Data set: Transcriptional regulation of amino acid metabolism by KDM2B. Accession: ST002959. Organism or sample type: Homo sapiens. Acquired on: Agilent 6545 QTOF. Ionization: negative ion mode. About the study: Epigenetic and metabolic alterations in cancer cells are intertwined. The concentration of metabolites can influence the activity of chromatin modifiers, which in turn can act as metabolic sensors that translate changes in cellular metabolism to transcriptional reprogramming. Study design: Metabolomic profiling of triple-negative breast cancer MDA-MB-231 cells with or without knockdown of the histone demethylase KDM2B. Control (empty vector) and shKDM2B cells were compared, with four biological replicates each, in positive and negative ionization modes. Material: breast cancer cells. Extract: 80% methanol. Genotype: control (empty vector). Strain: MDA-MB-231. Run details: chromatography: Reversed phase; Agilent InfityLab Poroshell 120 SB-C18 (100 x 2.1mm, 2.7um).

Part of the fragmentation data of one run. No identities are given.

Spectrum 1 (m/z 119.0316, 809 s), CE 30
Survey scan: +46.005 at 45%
(52.220, 437)
(58.360, 398)
(71.672, 999)
(84.973, 414)

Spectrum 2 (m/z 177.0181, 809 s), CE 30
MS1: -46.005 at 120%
(81.016, 92)
(92.995, 999)
(113.001, 901)
(115.019, 102)
(131.013, 498)
(132.012, 557)
(147.963, 222)
(156.989, 126)
(158.148, 101)
(177.018, 456)

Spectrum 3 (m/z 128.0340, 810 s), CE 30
(62.580, 366)
(64.280, 400)
(71.901, 879)
(79.713, 359)
(83.617, 490)
(94.708, 363)
(128.034, 999)

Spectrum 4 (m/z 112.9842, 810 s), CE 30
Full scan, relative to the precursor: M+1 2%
(68.994, 999)
(69.997, 27)
(70.938, 46)
(100.125, 15)
(112.984, 40)

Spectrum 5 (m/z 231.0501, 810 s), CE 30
(86.008, 42)
(87.005, 50)
(99.924, 49)
(101.021, 36)
(115.919, 39)
(116.927, 28)
(126.999, 18)
(130.017, 16)
(143.951, 22)
(144.922, 32)
(147.005, 19)
(182.988, 23)
(186.934, 16)
(187.871, 19)
(190.991, 46)
(203.849, 15)
(210.999, 84)
(213.149, 22)
(214.038, 17)
(218.925, 15)
(231.051, 999)

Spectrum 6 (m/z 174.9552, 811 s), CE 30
(111.005, 17)
(118.965, 81)
(130.017, 10)
(146.959, 999)
(154.991, 36)
(160.976, 94)
(174.955, 115)

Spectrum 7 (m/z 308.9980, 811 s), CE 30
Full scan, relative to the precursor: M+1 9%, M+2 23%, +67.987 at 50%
(131.012, 82)
(175.019, 106)
(177.024, 55)
(192.990, 111)
(202.993, 50)
(204.988, 999)
(205.991, 93)
(219.027, 64)
(224.994, 302)
(228.990, 103)
(240.988, 75)
(242.988, 155)
(245.001, 70)
(245.129, 49)
(248.996, 105)
(268.985, 230)
(288.989, 299)
(291.029, 91)
(308.999, 378)

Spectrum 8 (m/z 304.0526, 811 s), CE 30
(129.020, 155)
(130.016, 172)
(131.012, 48)
(144.031, 54)
(172.030, 143)
(173.027, 836)
(174.024, 999)
(175.019, 160)
(216.987, 176)
(218.031, 54)
(243.031, 105)
(244.982, 290)
(254.986, 66)
(258.041, 68)
(260.046, 108)
(261.040, 220)
(262.039, 82)
(264.987, 302)
(282.982, 173)
(284.998, 118)
(286.041, 523)
(287.039, 746)

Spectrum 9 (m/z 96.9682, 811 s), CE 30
(78.957, 999)
(79.956, 77)

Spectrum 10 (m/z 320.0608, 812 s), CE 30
(130.017, 238)
(131.012, 262)
(174.024, 904)
(175.019, 999)
(188.039, 613)
(189.036, 589)
(204.988, 218)
(214.994, 283)
(216.990, 264)
(232.986, 286)
(240.988, 257)
(254.986, 445)
(258.999, 228)
(260.996, 331)
(276.055, 243)
(278.985, 615)
(281.006, 234)
(288.034, 397)
(298.992, 248)
(301.052, 260)
(302.050, 847)
(303.049, 354)

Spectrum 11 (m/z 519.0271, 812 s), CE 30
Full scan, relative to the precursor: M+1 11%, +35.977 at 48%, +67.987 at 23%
(69.938, 377)
(262.183, 91)
(275.703, 85)
(314.984, 397)
(328.981, 233)
(334.994, 999)
(354.998, 900)
(359.986, 89)
(375.003, 491)
(395.015, 198)
(398.984, 143)
(415.015, 92)
(418.981, 160)
(438.990, 113)
(458.999, 124)

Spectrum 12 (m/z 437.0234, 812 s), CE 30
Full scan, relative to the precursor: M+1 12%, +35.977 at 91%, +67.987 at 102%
(51.922, 102)
(126.092, 111)
(238.996, 116)
(252.990, 173)
(266.988, 340)
(272.996, 999)
(286.993, 143)
(290.982, 171)
(293.003, 880)
(313.010, 385)
(316.987, 197)
(328.981, 206)
(332.979, 250)
(336.992, 216)
(356.979, 452)
(376.981, 234)
(396.995, 226)
(416.995, 239)

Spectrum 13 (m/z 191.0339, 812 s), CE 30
(58.993, 131)
(62.051, 11)
(87.007, 12)
(87.924, 70)
(102.947, 999)
(103.919, 51)
(105.016, 68)
(111.008, 48)
(127.018, 15)
(129.020, 24)
(130.017, 92)
(131.012, 33)
(133.010, 26)
(142.991, 29)
(145.012, 36)
(146.937, 340)
(147.941, 14)
(160.842, 15)
(170.988, 57)
(173.027, 12)
(174.024, 15)

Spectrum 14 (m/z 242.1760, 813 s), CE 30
(70.995, 16)
(128.995, 31)
(146.959, 45)
(174.955, 82)
(181.158, 148)
(182.988, 31)
(202.993, 18)
(203.915, 18)
(222.981, 31)
(224.164, 46)
(225.151, 371)
(226.154, 23)
(242.178, 999)

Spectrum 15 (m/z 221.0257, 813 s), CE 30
(58.993, 25)
(70.083, 132)
(88.007, 28)
(89.004, 156)
(92.995, 45)
(103.919, 37)
(130.017, 47)
(131.012, 156)
(137.000, 46)
(144.031, 31)
(145.028, 54)
(154.991, 75)
(174.024, 344)
(175.019, 999)
(176.018, 83)
(177.017, 25)
(180.990, 36)
(185.874, 69)
(190.019, 33)
(191.014, 70)
(192.987, 27)
(200.997, 45)

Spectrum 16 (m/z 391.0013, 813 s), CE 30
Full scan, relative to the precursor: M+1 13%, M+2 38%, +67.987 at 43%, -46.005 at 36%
(169.899, 77)
(190.991, 75)
(192.987, 82)
(209.002, 68)
(242.988, 93)
(244.983, 161)
(262.991, 92)
(264.988, 96)
(266.988, 999)
(286.993, 879)
(290.987, 158)
(302.984, 190)
(304.984, 140)
(310.993, 213)
(330.983, 211)
(350.986, 413)
(354.270, 79)
(370.992, 208)

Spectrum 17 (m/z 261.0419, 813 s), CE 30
(129.020, 242)
(130.017, 999)
(131.012, 572)
(216.039, 26)
(217.036, 152)
(218.031, 251)
(219.026, 32)
(242.035, 15)
(243.030, 91)
(244.029, 83)
(261.043, 94)

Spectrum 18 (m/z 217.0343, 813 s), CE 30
(86.008, 71)
(87.005, 67)
(130.015, 7)
(131.012, 5)
(143.035, 12)
(144.031, 22)
(171.030, 21)
(172.027, 69)
(197.003, 6)
(199.022, 20)
(200.019, 32)
(217.033, 999)

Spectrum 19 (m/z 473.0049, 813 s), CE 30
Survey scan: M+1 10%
(71.004, 119)
(126.849, 51)
(258.999, 59)
(278.984, 59)
(306.980, 65)
(324.994, 73)
(326.987, 55)
(328.981, 999)
(348.990, 534)
(352.983, 101)
(368.994, 63)
(392.990, 157)
(412.986, 63)
(432.997, 57)

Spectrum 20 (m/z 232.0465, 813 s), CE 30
(72.014, 14)
(86.008, 28)
(87.005, 48)
(100.025, 20)
(101.021, 30)
(102.004, 34)
(103.001, 14)
(115.919, 20)
(116.927, 15)
(131.012, 11)
(143.951, 8)
(144.922, 20)
(166.992, 8)
(182.986, 9)
(187.043, 20)
(187.871, 13)
(190.991, 12)
(200.019, 11)
(201.016, 9)
(204.988, 12)
(210.999, 11)
(232.047, 999)

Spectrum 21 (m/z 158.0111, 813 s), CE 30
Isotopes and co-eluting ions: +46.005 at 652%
(72.983, 23)
(86.993, 24)
(89.023, 24)
(92.995, 42)
(102.987, 72)
(105.016, 28)
(113.060, 36)
(114.987, 122)
(129.020, 74)
(129.841, 24)
(130.017, 967)
(131.012, 999)
(148.026, 26)
(158.011, 222)

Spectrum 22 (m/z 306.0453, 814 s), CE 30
(130.017, 138)
(131.012, 180)
(173.027, 142)
(174.024, 919)
(175.019, 999)
(216.990, 56)
(218.031, 50)
(219.027, 27)
(220.983, 34)
(243.031, 41)
(244.029, 114)
(245.023, 71)
(246.999, 35)
(261.044, 35)
(262.038, 179)
(263.033, 82)
(264.988, 70)
(266.986, 175)
(284.998, 46)
(287.039, 230)
(288.034, 660)
(289.032, 209)

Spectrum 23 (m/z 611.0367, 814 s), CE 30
(406.994, 572)
(424.385, 244)
(427.001, 496)
(447.002, 999)
(467.011, 574)
(490.996, 327)
(507.022, 359)
(591.015, 346)

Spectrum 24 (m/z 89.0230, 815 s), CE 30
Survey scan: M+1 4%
(55.505, 49)
(64.159, 52)
(69.807, 387)
(70.808, 52)
(74.295, 56)
(89.023, 999)

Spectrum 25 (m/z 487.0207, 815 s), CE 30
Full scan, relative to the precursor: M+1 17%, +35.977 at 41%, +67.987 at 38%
(73.028, 98)
(75.044, 273)
(127.986, 54)
(266.988, 92)
(300.993, 67)
(302.987, 408)
(316.982, 102)
(322.991, 999)
(342.996, 609)
(358.997, 73)
(363.004, 296)
(366.985, 89)
(380.984, 58)
(386.985, 129)
(406.986, 77)

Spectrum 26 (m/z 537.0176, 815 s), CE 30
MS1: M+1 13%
(82.952, 93)
(92.910, 91)
(118.105, 85)
(167.043, 87)
(322.992, 174)
(352.983, 999)
(372.992, 984)
(392.997, 420)
(396.995, 124)
(413.002, 157)
(436.990, 103)

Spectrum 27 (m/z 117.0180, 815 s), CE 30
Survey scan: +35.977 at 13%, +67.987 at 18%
(73.028, 999)
(89.011, 332)
(99.924, 424)

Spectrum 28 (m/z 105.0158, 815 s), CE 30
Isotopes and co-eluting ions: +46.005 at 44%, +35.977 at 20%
(70.469, 999)
(71.175, 456)
(78.720, 457)
(82.529, 467)
(88.411, 425)

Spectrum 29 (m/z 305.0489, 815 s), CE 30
(130.016, 160)
(131.012, 120)
(154.991, 31)
(172.032, 31)
(173.027, 381)
(174.024, 999)
(175.019, 437)
(181.006, 36)
(216.988, 77)
(218.031, 33)
(220.983, 54)
(243.031, 78)
(244.025, 93)
(244.982, 143)
(260.042, 31)
(261.044, 109)
(262.039, 136)
(264.987, 178)
(284.998, 110)
(286.041, 141)
(287.039, 512)
(288.034, 417)

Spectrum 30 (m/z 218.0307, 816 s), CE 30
(86.009, 28)
(87.005, 65)
(144.031, 12)
(145.028, 13)
(172.027, 45)
(173.025, 54)
(199.022, 6)
(200.019, 21)
(201.016, 12)
(218.031, 999)

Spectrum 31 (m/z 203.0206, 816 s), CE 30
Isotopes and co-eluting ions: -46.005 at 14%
(70.023, 14)
(116.995, 11)
(129.020, 63)
(130.017, 199)
(131.012, 14)
(156.018, 15)
(157.015, 340)
(158.011, 999)
(160.027, 19)
(173.027, 18)
(174.024, 31)
(182.988, 32)

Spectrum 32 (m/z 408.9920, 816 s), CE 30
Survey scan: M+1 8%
(67.021, 38)
(71.993, 57)
(128.993, 45)
(280.984, 55)
(300.993, 78)
(302.984, 59)
(304.983, 999)
(308.979, 46)
(324.988, 91)
(328.987, 180)
(340.981, 65)
(348.997, 70)
(368.981, 211)
(388.986, 98)
(408.995, 160)

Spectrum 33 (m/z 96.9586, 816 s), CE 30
(57.933, 12)
(78.957, 816)
(79.956, 37)
(96.958, 999)

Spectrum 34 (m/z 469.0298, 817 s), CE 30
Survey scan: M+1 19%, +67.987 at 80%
(72.978, 128)
(96.904, 104)
(278.989, 319)
(284.998, 370)
(285.812, 103)
(298.992, 146)
(305.004, 999)
(316.982, 144)
(325.013, 572)
(328.987, 135)
(344.976, 261)
(348.991, 139)
(364.980, 101)
(368.987, 150)
(385.955, 101)
(388.986, 132)

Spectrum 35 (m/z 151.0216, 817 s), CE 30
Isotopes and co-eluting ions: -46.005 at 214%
(104.019, 216)
(105.016, 999)
(124.922, 39)
(130.017, 72)
(131.012, 257)

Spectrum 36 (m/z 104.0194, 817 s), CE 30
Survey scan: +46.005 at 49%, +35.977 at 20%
(50.273, 310)
(71.047, 335)
(71.267, 999)
(74.866, 322)
(93.754, 388)
(99.741, 362)

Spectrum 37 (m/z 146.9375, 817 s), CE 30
(53.564, 182)
(62.421, 165)
(69.922, 999)
(92.262, 167)
(97.724, 337)
(102.947, 186)
(106.350, 167)

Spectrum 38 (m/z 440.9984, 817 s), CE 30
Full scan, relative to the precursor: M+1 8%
(116.108, 51)
(128.098, 44)
(266.988, 152)
(312.995, 66)
(314.989, 85)
(316.981, 999)
(332.991, 52)
(336.992, 373)
(340.987, 175)
(360.992, 121)
(373.828, 57)
(380.984, 175)
(400.987, 80)
(420.989, 93)

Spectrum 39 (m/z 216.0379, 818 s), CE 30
(85.012, 15)
(86.008, 114)
(87.005, 47)
(130.015, 11)
(131.135, 11)
(143.035, 28)
(152.996, 21)
(171.030, 52)
(194.986, 26)
(197.003, 24)
(198.027, 18)
(199.022, 53)
(216.038, 999)

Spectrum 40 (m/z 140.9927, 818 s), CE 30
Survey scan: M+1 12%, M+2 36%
(56.073, 928)
(58.040, 851)
(72.031, 866)
(91.083, 999)

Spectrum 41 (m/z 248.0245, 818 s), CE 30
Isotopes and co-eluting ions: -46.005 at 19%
(103.000, 125)
(112.984, 64)
(115.020, 53)
(117.016, 56)
(130.017, 127)
(131.012, 285)
(173.027, 225)
(174.022, 798)
(175.019, 591)
(176.997, 77)
(184.002, 87)
(201.022, 240)
(202.020, 999)
(203.015, 733)
(206.987, 76)
(217.033, 311)
(218.031, 947)
(219.026, 683)
(220.029, 147)
(221.026, 179)
(226.992, 92)
(228.990, 205)

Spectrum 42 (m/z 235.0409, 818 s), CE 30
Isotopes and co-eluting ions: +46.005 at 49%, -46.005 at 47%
(89.004, 77)
(102.004, 199)
(103.000, 999)
(104.020, 95)
(126.838, 50)
(131.012, 104)
(151.000, 91)
(158.011, 75)
(159.007, 204)
(166.992, 75)
(170.986, 91)
(173.027, 51)
(174.024, 135)
(175.019, 97)
(188.039, 220)
(189.036, 457)
(191.017, 58)
(194.986, 174)
(214.994, 430)
(216.036, 60)
(217.033, 468)
(218.031, 659)

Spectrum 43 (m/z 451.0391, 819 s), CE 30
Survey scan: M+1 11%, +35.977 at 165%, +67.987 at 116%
(68.994, 209)
(186.997, 171)
(192.990, 173)
(199.105, 162)
(218.836, 181)
(240.992, 191)
(267.004, 597)
(278.989, 355)
(287.012, 980)
(306.980, 789)
(310.998, 358)
(322.992, 214)
(326.987, 710)
(346.990, 288)
(350.991, 599)
(366.979, 240)
(370.992, 364)
(390.974, 999)
(410.995, 605)
(430.996, 232)

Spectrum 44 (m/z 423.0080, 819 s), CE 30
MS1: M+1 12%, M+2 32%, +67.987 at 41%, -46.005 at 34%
(57.040, 73)
(70.037, 231)
(77.922, 71)
(253.254, 79)
(274.992, 77)
(278.983, 694)
(294.982, 112)
(298.991, 999)
(302.989, 92)
(314.989, 159)
(316.982, 195)
(319.000, 369)
(322.997, 105)
(342.985, 202)
(362.984, 239)
(382.995, 143)
(402.990, 220)

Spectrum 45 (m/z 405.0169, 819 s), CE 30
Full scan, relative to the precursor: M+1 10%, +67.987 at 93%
(163.000, 113)
(204.985, 132)
(240.988, 333)
(248.200, 126)
(248.996, 136)
(254.986, 370)
(260.996, 776)
(276.988, 184)
(278.989, 169)
(281.002, 999)
(298.997, 141)
(304.984, 155)
(316.987, 128)
(324.994, 458)
(344.976, 359)
(345.877, 111)
(364.987, 441)
(384.986, 252)

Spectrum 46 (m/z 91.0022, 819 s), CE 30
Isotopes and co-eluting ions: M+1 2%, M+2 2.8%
(57.434, 162)
(69.886, 999)
(81.566, 165)

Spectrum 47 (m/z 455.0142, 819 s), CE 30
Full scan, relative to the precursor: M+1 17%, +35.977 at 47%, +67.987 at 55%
(62.930, 85)
(86.917, 82)
(91.056, 73)
(288.991, 93)
(290.986, 834)
(304.979, 166)
(310.992, 999)
(328.981, 137)
(330.999, 740)
(334.982, 92)
(354.979, 184)
(374.989, 342)
(394.985, 169)
(414.991, 168)
(435.004, 175)

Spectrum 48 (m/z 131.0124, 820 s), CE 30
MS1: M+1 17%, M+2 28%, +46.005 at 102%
(72.959, 853)
(88.941, 822)
(97.284, 873)
(115.454, 999)

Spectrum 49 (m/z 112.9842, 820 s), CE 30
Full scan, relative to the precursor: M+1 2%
(55.923, 18)
(68.994, 999)
(71.672, 40)
(82.706, 14)
(83.235, 16)
(89.173, 15)
(90.599, 17)
(108.395, 15)
(112.985, 44)

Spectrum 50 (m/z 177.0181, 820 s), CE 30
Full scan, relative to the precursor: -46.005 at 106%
(88.035, 104)
(92.995, 817)
(113.001, 999)
(130.017, 161)
(131.014, 442)
(132.012, 607)
(156.991, 172)
(177.017, 316)

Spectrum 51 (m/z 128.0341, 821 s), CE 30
(52.980, 276)
(53.994, 242)
(57.525, 282)
(60.425, 240)
(70.393, 679)
(110.722, 278)
(128.034, 999)

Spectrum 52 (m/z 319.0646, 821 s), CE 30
(130.017, 222)
(131.012, 205)
(173.027, 341)
(174.024, 999)
(175.019, 375)
(187.043, 192)
(188.039, 584)
(189.036, 320)
(204.988, 251)
(214.991, 263)
(232.986, 381)
(238.992, 227)
(244.026, 239)
(258.999, 350)
(270.984, 275)
(275.057, 187)
(278.984, 836)
(287.040, 232)
(288.034, 291)
(298.993, 882)
(301.050, 505)
(302.050, 361)

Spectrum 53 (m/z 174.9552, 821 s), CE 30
(71.011, 34)
(105.997, 10)
(110.074, 10)
(111.005, 20)
(118.965, 84)
(129.998, 11)
(146.961, 999)
(154.991, 36)
(160.975, 89)
(174.955, 121)

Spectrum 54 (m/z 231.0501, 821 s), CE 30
(86.008, 50)
(87.005, 47)
(99.924, 61)
(100.025, 27)
(101.021, 31)
(115.919, 48)
(116.927, 27)
(130.991, 14)
(143.951, 15)
(144.922, 17)
(147.005, 14)
(167.012, 14)
(171.005, 16)
(182.988, 18)
(185.925, 15)
(187.942, 22)
(190.991, 45)
(200.019, 13)
(210.999, 61)
(231.051, 999)

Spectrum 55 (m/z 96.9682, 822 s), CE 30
(55.452, 19)
(56.465, 15)
(59.637, 20)
(70.477, 64)
(71.274, 16)
(78.957, 999)
(79.956, 55)
(83.397, 19)

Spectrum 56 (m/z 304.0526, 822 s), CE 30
(129.020, 157)
(130.015, 166)
(131.012, 82)
(172.030, 151)
(173.027, 875)
(174.024, 999)
(175.019, 257)
(216.990, 195)
(220.983, 101)
(243.031, 160)
(244.026, 88)
(244.983, 183)
(254.986, 129)
(258.045, 69)
(260.046, 105)
(261.043, 206)
(262.039, 66)
(264.988, 278)
(282.982, 164)
(284.998, 148)
(286.041, 582)
(287.039, 781)

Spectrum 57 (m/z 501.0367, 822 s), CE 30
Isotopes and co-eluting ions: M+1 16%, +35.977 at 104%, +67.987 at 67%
(72.979, 113)
(96.017, 94)
(185.002, 101)
(214.994, 122)
(240.992, 116)
(283.172, 122)
(290.987, 408)
(296.996, 466)
(317.003, 999)
(328.981, 186)
(337.008, 723)
(356.979, 463)
(376.988, 239)
(380.991, 153)
(400.994, 223)
(440.985, 363)
(460.992, 121)
(481.508, 125)

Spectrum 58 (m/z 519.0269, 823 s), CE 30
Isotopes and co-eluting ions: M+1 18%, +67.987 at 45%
(60.894, 81)
(70.912, 303)
(72.089, 79)
(147.117, 83)
(191.044, 89)
(249.000, 127)
(314.984, 372)
(328.987, 213)
(334.993, 864)
(352.995, 103)
(354.998, 999)
(375.003, 388)
(418.989, 236)
(438.990, 118)
(479.002, 95)

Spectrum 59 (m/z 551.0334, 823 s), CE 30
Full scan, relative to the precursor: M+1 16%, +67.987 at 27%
(50.045, 110)
(91.931, 105)
(104.879, 111)
(121.912, 99)
(215.816, 102)
(242.984, 106)
(326.987, 248)
(337.980, 120)
(340.981, 352)
(346.997, 756)
(347.998, 120)
(367.000, 999)
(378.981, 106)
(387.008, 581)
(410.987, 147)
(430.996, 189)

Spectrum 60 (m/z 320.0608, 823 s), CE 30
(130.017, 159)
(131.012, 507)
(174.024, 999)
(175.019, 820)
(188.039, 426)
(189.036, 398)
(204.988, 203)
(214.994, 202)
(216.987, 163)
(232.982, 186)
(238.996, 159)
(254.985, 479)
(258.045, 150)
(258.999, 216)
(260.996, 277)
(276.051, 182)
(278.989, 293)
(281.002, 203)
(288.034, 284)
(300.993, 329)
(302.049, 745)
(303.049, 219)

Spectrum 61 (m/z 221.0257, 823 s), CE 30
(80.874, 18)
(87.005, 23)
(89.003, 143)
(113.001, 31)
(130.017, 41)
(131.012, 108)
(137.000, 25)
(144.033, 23)
(145.028, 64)
(154.991, 80)
(157.008, 21)
(174.024, 356)
(175.019, 999)
(176.021, 73)
(184.878, 25)
(185.874, 74)
(190.019, 29)
(191.014, 55)
(200.997, 18)

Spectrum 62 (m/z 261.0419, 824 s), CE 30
(129.020, 264)
(130.017, 999)
(131.012, 611)
(216.038, 23)
(217.033, 182)
(218.031, 260)
(219.027, 43)
(242.035, 18)
(243.031, 98)
(244.026, 90)
(261.040, 100)

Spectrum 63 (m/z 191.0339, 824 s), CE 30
(57.088, 10)
(58.993, 130)
(87.007, 12)
(87.924, 48)
(102.947, 999)
(103.919, 50)
(105.016, 75)
(111.007, 33)
(127.017, 22)
(129.020, 22)
(130.015, 86)
(131.012, 31)
(133.010, 27)
(142.991, 29)
(145.010, 26)
(146.937, 332)
(170.986, 54)
(173.027, 13)
(174.024, 20)
